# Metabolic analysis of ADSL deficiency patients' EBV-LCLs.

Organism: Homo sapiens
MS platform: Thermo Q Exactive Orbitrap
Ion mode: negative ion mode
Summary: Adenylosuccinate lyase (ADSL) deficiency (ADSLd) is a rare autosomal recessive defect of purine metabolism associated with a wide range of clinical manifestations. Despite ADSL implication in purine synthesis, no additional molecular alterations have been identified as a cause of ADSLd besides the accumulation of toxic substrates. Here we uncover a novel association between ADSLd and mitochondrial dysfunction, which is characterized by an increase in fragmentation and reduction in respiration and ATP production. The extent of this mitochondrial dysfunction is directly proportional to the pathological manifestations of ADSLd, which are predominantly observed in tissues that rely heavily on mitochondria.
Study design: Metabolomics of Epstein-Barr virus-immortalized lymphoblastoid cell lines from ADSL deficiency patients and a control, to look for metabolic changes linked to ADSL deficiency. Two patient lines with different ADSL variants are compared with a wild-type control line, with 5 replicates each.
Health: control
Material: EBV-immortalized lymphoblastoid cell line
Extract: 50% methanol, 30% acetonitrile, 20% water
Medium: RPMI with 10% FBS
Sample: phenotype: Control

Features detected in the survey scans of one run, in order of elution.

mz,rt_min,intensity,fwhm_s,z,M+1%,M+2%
123.902,0.16,2.4e5,9,-,-,-
219.185,0.16,1.2e5,36,-,-,-
125.900,0.18,7.2e4,9,-,-,-
102.056,0.20,4.6e5,10,-,-,-
224.763,0.23,5.5e4,62,-,-,-
103.999,0.25,5.0e5,11,-,-,-
85.030,0.25,3.8e5,8,-,-,-
156.943,0.25,6.8e4,30,-,-,-
125.900,0.27,8.5e4,19,-,-,-
116.934,0.31,6.1e4,27,-,-,-
102.056,0.33,4.9e5,8,-,-,-
105.936,0.33,3.6e5,28,-,-,-
154.943,0.33,6.8e4,32,-,-,-
80.965,0.35,2.5e5,8,-,-,-
78.919,0.37,2.2e5,34,-,-,-
86.000,0.37,1.4e5,52,-,-,-
85.030,0.46,3.8e5,14,-,-,-
102.056,0.48,4.5e5,5,1,6,-
219.186,0.48,1.2e5,41,-,-,-
125.900,0.50,1.1e5,23,-,-,-
80.917,0.52,2.3e5,22,-,-,-
96.977,0.52,2.0e5,9,-,-,-
89.024,0.54,5.7e5,25,-,-,-
178.815,0.54,7.7e4,72,-,-,-
219.205,0.54,5.6e4,15,-,-,-
219.167,0.56,1.0e5,20,-,-,-
85.030,0.61,3.7e5,9,-,-,-
103.999,0.63,5.4e5,16,-,-,-
219.208,0.63,7.8e4,41,-,-,-
214.833,0.63,6.7e4,58,-,-,-
144.975,0.67,4.7e5,18,-,-,-
102.056,0.71,5.1e5,18,-,-,-
142.051,0.73,8.3e4,14,-,-,-
125.900,0.75,1.1e5,9,-,-,-
196.867,0.80,8.0e4,66,-,-,-
212.835,0.80,5.9e4,29,-,-,-
144.975,0.82,5.1e5,9,-,-,-
103.999,0.82,5.1e5,18,-,-,-
125.900,0.84,1.0e5,5,-,-,-
89.024,0.86,5.7e5,10,-,-,-
